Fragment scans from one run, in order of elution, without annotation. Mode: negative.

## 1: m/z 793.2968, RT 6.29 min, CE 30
116.9278/100

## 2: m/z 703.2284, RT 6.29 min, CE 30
511.1651/8
539.1957/16
567.1871/11
570.1780/9
571.1906/12
599.2169/19
625.2010/4
643.2089/7
657.2253/26
703.2273/100

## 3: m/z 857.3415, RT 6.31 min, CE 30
112.9852/100
180.9720/57
397.1324/19
575.9163/13

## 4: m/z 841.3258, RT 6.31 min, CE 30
164.9573/100

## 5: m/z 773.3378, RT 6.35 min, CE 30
578.0198/100
671.4490/61

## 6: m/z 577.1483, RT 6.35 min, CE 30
125.0239/8
148.9909/8
152.9859/12
164.9859/24
182.9966/5
206.9967/12
225.0074/100
243.0181/11
277.2173/12
299.0444/21

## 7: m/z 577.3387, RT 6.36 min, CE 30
125.0240/8
148.9912/8
152.9862/13
164.9861/28
182.9964/6
206.9971/11
225.0075/100
243.0182/10
277.2173/14
299.0445/22

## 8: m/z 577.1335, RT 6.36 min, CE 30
125.0241/6
148.9911/8
152.9860/12
164.9859/26
206.9966/10
225.0074/100
243.0181/9
277.2172/12
299.0443/21
577.1271/9

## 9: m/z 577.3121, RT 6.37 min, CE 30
125.0237/7
148.9910/8
152.9859/12
164.9859/26
182.9965/6
206.9966/11
225.0075/100
243.0181/11
277.2173/13
299.0445/22

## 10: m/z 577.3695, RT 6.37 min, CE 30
125.0242/7
148.9912/8
152.9859/13
164.9859/26
182.9966/6
206.9965/12
225.0075/100
243.0181/10
277.2174/12
299.0446/24

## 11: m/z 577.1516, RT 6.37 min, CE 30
125.0241/8
148.9910/8
152.9859/13
164.9860/26
182.9969/6
206.9970/11
225.0075/100
243.0182/11
277.2174/14
299.0443/24

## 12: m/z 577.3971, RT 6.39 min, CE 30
125.0240/8
148.9909/8
152.9860/13
164.9860/26
182.9966/5
206.9967/11
225.0075/100
243.0179/10
277.2177/13
299.0445/21

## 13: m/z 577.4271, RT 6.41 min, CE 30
125.0241/8
148.9911/9
152.9860/14
164.9861/28
182.9968/6
206.9970/12
225.0074/100
243.0183/10
277.2178/13
299.0449/23

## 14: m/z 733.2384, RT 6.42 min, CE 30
577.2708/6
586.1728/7
601.2098/3
614.2026/84
687.2336/12
688.2387/6
689.2452/7
733.2390/100

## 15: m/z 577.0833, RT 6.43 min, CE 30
125.0240/7
148.9910/7
152.9860/12
164.9861/25
182.9968/5
206.9967/11
225.0075/100
243.0179/9
277.2177/13
299.0445/21

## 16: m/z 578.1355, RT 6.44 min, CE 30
152.9861/12
164.9862/25
206.9968/12
225.0077/100
226.0108/32
243.0184/9
278.2209/11
299.0447/18
300.0472/10
578.1382/19

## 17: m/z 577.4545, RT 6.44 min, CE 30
125.0240/8
148.9909/8
152.9860/13
164.9860/28
182.9969/6
206.9968/11
225.0075/100
243.0181/11
277.2173/12
299.0445/22

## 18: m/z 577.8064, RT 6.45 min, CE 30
125.0246/7
152.9861/14
164.9861/25
206.9969/13
225.0073/100
226.0106/34
243.0180/10
278.2205/11
299.0445/21
300.0476/11

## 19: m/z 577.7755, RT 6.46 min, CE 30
125.0239/8
148.9911/7
152.9857/14
164.9859/28
206.9971/8
225.0075/100
226.0106/24
243.0177/10
299.0448/22
300.0475/8

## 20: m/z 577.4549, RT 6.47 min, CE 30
125.0240/7
148.9911/7
152.9856/13
164.9861/27
182.9968/5
206.9969/10
225.0076/100
243.0180/10
277.2178/14
299.0444/21

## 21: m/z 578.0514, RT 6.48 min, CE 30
148.9911/8
152.9858/11
164.9860/29
206.9971/12
225.0075/100
226.0105/36
243.0182/11
278.2209/12
299.0445/20
300.0483/11

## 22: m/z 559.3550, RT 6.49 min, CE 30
253.0929/11
277.2176/100

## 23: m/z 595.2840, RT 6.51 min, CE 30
152.9954/100
153.9986/17
154.9992/31
241.0111/41
277.2177/53
278.2218/37
279.2236/41
315.0496/20
316.0551/15
595.2805/89

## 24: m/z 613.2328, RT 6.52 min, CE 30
100.9334/100
116.9280/90
172.9567/22
226.9662/29
277.2150/21
300.9968/19
361.1476/29
387.1620/34
435.1891/35
577.2156/35

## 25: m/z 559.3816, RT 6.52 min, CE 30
253.0930/11
277.2175/100

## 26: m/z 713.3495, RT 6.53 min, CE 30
279.2315/11
397.1350/20
415.1439/10
577.2704/100
713.3548/14

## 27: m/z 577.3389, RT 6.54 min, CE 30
122.9752/4
125.0239/9
134.9754/5
148.9914/9
152.9861/11
164.9860/27
206.9969/11
225.0075/100
277.2176/10
299.0443/24

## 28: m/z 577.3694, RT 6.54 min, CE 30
125.0241/8
134.9756/5
148.9909/9
152.9858/12
164.9859/30
206.9969/13
225.0075/100
243.0182/5
277.2177/11
299.0446/24

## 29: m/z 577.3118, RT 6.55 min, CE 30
122.9755/4
125.0241/8
134.9753/5
148.9912/10
152.9858/11
164.9861/30
206.9967/11
225.0074/100
277.2174/12
299.0444/26

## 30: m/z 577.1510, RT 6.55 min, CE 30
125.0240/8
134.9756/4
148.9910/8
152.9862/11
164.9860/29
206.9969/10
225.0076/100
277.2174/11
299.0445/26
577.1488/21

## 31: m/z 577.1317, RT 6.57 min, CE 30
125.0241/7
134.9753/4
148.9910/9
152.9861/11
164.9861/28
206.9969/11
225.0078/100
277.2173/10
299.0445/26
577.1317/15

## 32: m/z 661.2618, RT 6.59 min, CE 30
152.9953/23
241.0117/13
255.2340/2
277.2180/20
315.0484/15
413.2137/7
577.2674/11
593.2749/100
593.9715/4

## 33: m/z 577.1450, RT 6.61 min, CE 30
125.0237/8
134.9756/5
148.9909/9
152.9862/12
164.9862/28
206.9969/11
225.0075/100
277.2178/11
299.0446/28
577.1522/24

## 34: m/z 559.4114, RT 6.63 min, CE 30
253.0931/10
277.2175/100

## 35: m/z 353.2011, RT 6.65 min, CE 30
122.9761/19
191.0557/19
353.2016/100

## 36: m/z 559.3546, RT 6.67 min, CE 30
253.0931/11
277.2175/100

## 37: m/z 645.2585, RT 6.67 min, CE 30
100.9331/17
130.9441/19
225.0109/3
577.2693/100

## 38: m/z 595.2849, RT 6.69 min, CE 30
152.9958/55
155.0001/19
241.0109/49
242.0148/16
243.0149/22
277.2176/56
278.2198/24
279.2264/28
316.0550/13
595.2786/100

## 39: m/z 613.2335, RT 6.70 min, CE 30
100.9340/100
116.9281/74
156.9583/48
194.9394/24
259.9611/30
316.9970/24
387.1601/31
435.1866/26
577.2155/25

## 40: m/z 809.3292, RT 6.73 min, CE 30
100.9328/41
130.9438/100

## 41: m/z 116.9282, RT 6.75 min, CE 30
100.9270/100

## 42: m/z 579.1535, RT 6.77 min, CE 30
125.0240/7
134.9758/5
148.9911/8
152.9863/11
164.9863/23
206.9974/11
225.0077/100
243.0182/10
279.2330/16
299.0448/23

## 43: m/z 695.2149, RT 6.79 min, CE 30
262.9430/27
324.9400/34
499.1577/17
516.1625/37
525.1746/43
659.1959/43
695.2164/100

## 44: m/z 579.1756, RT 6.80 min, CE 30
125.0238/8
148.9908/8
152.9860/10
164.9861/22
206.9964/9
225.0076/100
243.0182/8
279.2334/14
299.0443/26
579.1697/27

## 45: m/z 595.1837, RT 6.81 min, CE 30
152.9955/100
171.0062/4
223.0014/16
241.0120/37
259.0225/3
279.2332/91
315.0491/34
333.0595/3

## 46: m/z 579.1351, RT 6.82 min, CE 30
125.0238/6
148.9912/6
152.9861/12
164.9862/24
182.9960/6
206.9973/11
225.0075/100
243.0172/10
279.2330/13
299.0446/25

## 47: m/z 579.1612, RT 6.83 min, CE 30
125.0238/5
148.9908/9
152.9855/11
164.9861/23
206.9969/11
225.0073/100
243.0185/11
279.2335/13
299.0443/24
579.1639/17

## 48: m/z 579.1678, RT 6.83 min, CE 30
125.0240/8
148.9912/6
152.9865/12
164.9862/24
182.9972/4
206.9968/11
225.0078/100
243.0178/9
279.2328/16
299.0447/25

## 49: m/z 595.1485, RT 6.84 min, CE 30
152.9956/100
171.0063/3
223.0014/16
241.0121/39
259.0231/3
279.2331/93
315.0491/39
333.0587/3

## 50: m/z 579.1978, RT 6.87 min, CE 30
125.0240/7
148.9910/8
152.9859/10
164.9862/25
206.9974/11
225.0076/100
243.0182/9
279.2335/13
299.0443/23
579.1963/8

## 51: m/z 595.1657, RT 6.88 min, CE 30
152.9955/100
171.0058/3
223.0012/16
241.0121/38
259.0222/3
279.2331/88
315.0494/36
333.0598/4

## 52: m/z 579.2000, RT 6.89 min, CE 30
125.0238/7
134.9752/6
148.9910/8
152.9859/11
164.9859/25
206.9968/10
225.0074/100
243.0176/6
279.2336/11
299.0445/26

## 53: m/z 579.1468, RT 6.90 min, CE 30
125.0241/6
148.9912/7
152.9860/11
164.9863/26
206.9969/13
225.0076/100
243.0188/6
279.2330/14
299.0446/27
579.1448/20

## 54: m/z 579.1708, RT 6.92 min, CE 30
125.0236/6
148.9910/7
152.9861/12
164.9864/27
206.9966/12
225.0076/100
243.0188/5
279.2326/14
299.0454/25

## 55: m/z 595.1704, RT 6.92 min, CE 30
152.9956/86
171.0064/3
223.0016/12
241.0121/43
259.0229/2
279.2332/100
315.0492/36
333.0602/2
415.2262/4

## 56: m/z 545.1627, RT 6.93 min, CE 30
164.9046/100
167.0113/39
178.8847/80
193.9075/71
194.9156/83
210.9111/47
250.9436/41
266.9358/31
477.2823/46
545.1647/29

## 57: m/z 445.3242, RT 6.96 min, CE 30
185.0223/3
277.2178/100

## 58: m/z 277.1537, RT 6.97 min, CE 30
264.2947/100

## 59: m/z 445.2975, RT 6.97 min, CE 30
185.0220/4
277.2178/100

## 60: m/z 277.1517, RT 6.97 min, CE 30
199.1918/100

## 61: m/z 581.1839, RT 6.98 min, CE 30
152.9952/34
171.0065/28
206.9151/28
227.0076/40
236.9266/59
277.2174/100
278.9376/34
310.9625/27
490.1407/30
581.1839/68

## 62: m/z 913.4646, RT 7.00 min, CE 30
277.2171/69
445.2372/100
481.2566/9
913.4639/51

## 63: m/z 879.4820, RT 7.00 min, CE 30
152.9955/43
171.0064/2
277.2182/17
433.2363/100
445.2376/23

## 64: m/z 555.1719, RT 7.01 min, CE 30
125.0244/7
148.9913/9
152.9861/13
164.9863/27
182.9969/5
206.9970/12
225.0078/100
243.0182/10
255.2329/14
299.0445/23

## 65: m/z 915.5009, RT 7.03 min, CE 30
152.9957/2
245.0428/15
253.2171/10
277.2153/2
445.2372/6
446.2401/3
481.2584/100
481.9921/2

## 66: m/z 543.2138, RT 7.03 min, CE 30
162.9101/3
167.0102/3
176.8905/3
185.0217/3
191.9149/6
277.2179/100
445.2390/5

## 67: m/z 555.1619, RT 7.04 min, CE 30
125.0242/8
134.9757/4
148.9911/6
152.9861/11
164.9862/26
206.9967/10
225.0076/100
243.0182/10
255.2332/13
299.0446/23

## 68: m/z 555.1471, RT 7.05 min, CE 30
125.0240/7
148.9907/8
152.9860/11
164.9861/23
206.9966/10
225.0077/100
243.0184/11
255.2328/14
299.0449/24
555.1447/9

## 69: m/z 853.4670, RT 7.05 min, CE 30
152.9954/32
171.0064/57
229.8354/3
277.2161/17
407.2210/100
433.2374/5
445.2363/34
446.1434/3
446.2389/2

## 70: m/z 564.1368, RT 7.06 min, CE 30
163.8962/2
177.9125/5
193.9077/17
194.9162/3
224.0702/6
235.9182/3
249.9351/3
279.2333/100
504.3094/15
528.1576/7

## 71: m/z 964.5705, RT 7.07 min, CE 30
277.2169/33
445.2371/100
481.2576/13
482.2629/17
556.2971/2

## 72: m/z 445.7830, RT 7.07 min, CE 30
185.0222/2
277.2176/25
278.2209/100

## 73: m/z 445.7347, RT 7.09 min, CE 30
110.9855/3
167.0107/6
185.0218/4
277.2176/55
278.2209/100

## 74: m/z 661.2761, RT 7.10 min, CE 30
152.9958/100
171.0062/91
255.2345/35
433.2357/28
661.2845/49

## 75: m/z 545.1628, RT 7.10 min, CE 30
164.9048/82
167.0111/30
178.8838/42
178.9204/23
193.9076/100
194.9157/53
210.9108/22
250.9423/28
266.9372/17
545.1615/24

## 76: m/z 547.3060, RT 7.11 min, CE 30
164.9041/2
165.9071/3
185.0218/4
347.2590/10
379.2867/100
379.8756/3

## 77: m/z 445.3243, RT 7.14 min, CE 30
110.9850/4
167.0112/8
185.0222/3
277.2177/100

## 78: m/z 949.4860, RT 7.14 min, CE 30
245.0441/10
253.2163/5
433.2391/2
445.2366/5
481.2590/100
949.4882/14

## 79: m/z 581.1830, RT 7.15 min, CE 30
152.9959/37
205.9074/29
206.9158/51
236.9268/100
277.2183/57
310.9608/32
445.2365/31
473.1442/27
490.1435/31
581.1859/64

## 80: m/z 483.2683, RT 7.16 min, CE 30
152.9956/17
153.9990/2
154.9997/3
245.0440/6
246.0464/4
247.0485/5
255.2330/100

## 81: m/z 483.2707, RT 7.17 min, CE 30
152.9955/12
245.0440/4
247.0488/3
255.2332/100

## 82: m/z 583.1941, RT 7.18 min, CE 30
152.9934/20
178.8849/34
236.9281/49
492.1533/41
517.1615/22
583.1965/100

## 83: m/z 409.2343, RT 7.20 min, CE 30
152.9957/100
155.0004/3
171.0059/6
314.0398/5

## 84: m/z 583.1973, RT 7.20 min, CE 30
116.9268/43
152.9958/51
178.8847/46
206.9175/33
225.0082/100
227.0024/67
236.9253/83
475.1591/42
492.1587/53
583.1982/89

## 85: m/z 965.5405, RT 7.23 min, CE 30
245.0429/4
255.2335/9
481.2585/100
481.7230/2
483.2739/87

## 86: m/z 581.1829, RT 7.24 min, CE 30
125.0241/6
148.9914/5
152.9861/8
164.9861/22
206.9964/10
225.0077/100
243.0182/9
281.2488/15
299.0451/21
581.1884/13

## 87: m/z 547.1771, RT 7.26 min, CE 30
347.2602/9
379.2863/100

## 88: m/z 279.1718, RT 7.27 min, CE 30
264.3839/100

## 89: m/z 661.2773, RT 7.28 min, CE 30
152.9957/100
171.0066/61
255.2320/28
279.2348/8
433.2366/33
661.2787/18

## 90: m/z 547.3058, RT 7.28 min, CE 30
164.9047/4
178.8841/4
185.0224/2
193.9079/5
194.9158/3
347.2599/7
379.2861/100

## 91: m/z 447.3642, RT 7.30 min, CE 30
185.0220/4
279.2336/100
279.2814/2
279.3025/3

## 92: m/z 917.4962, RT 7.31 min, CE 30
185.0229/3
279.2330/67
447.2527/100
917.4959/58

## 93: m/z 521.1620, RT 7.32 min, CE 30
116.9281/23
164.9050/91
178.8840/96
178.9211/41
193.9083/100
194.9153/41
236.9279/24
250.9425/72
266.9375/25
521.1650/36

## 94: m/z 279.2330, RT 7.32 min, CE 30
279.2339/100

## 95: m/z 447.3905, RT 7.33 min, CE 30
185.0220/4
279.2336/100
279.2812/3
279.3025/4

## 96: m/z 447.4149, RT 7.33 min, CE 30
185.0219/3
279.2336/100
279.2814/2
279.3025/3

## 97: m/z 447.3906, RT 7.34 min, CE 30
185.0220/4
279.2337/100
279.2812/3
279.3025/4

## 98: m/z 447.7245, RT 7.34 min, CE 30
185.0227/3
279.2332/92
280.2366/100
280.3467/2

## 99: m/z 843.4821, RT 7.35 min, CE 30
185.0222/99
253.2177/57
421.2372/100

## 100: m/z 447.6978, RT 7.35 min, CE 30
185.0222/3
279.2332/100
280.2366/38

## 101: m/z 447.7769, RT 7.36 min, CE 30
279.2332/26
280.2367/100

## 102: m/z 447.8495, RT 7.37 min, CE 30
185.0222/2
279.2332/22
280.2368/100

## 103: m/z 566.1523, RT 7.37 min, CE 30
163.8967/9
177.9128/10
193.9076/100
194.9139/6
235.9182/8
249.9352/19
250.9425/6
281.2482/29
441.1493/15
530.1714/27

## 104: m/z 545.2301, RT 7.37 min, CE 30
162.9100/4
167.0115/3
176.8896/4
185.0225/3
191.9135/3
192.9213/3
279.2335/100
447.2519/6

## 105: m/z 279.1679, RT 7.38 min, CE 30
279.2332/100

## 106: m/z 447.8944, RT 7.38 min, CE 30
279.2333/24
280.2366/100

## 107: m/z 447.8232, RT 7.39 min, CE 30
185.0223/2
279.2334/25
280.2367/100

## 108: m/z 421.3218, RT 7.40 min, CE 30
110.9849/45
152.9953/9
185.0220/100
253.2173/6

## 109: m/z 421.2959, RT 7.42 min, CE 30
110.9850/46
152.9957/10
185.0220/100
253.2176/6

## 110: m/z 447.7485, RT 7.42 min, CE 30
185.0226/3
279.2333/42
280.2366/100

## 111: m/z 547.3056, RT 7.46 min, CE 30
164.9049/38
167.0115/12
178.8843/27
193.9077/37
194.9156/27
210.9112/9
249.9348/10
250.9419/10
266.9365/9
379.2859/100

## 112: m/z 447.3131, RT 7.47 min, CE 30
110.9849/3
167.0113/5
185.0223/3
279.2334/100
279.3025/2

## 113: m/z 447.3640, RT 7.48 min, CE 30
110.9850/3
167.0113/5
185.0222/3
279.2334/100
279.3025/2

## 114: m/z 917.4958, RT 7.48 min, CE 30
279.2338/42
447.2522/100
917.4939/38

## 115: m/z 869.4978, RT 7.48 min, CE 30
185.0224/32
253.2174/20
279.2336/55
421.2369/67
447.2528/100

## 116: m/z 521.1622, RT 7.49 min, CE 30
116.9287/17
164.9050/100
178.8847/34
178.9205/30
193.9078/75
194.9157/53
236.9258/16
249.9338/21
250.9420/55
521.1632/19

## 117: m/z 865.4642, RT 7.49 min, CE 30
185.0226/44
253.2184/31
421.2371/100
629.2509/4
865.4619/39

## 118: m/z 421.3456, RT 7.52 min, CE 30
110.9850/42
152.9956/9
167.0113/12
185.0220/100
253.2176/8

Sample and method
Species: Ipomoea batatas
Acquired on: Shimadzu LCMS-9030
Sample: method: reversed-phase C18, negative mode, Shimadzu LCMS-9030 qTOF; extract: 80% methanol; material: leaves; strain: Atacama; chromatography: Reversed phase; Shim pack Velox C18 (100 x 2.1 mm, 2.7 um); sample source: leaves Biological Replication
Data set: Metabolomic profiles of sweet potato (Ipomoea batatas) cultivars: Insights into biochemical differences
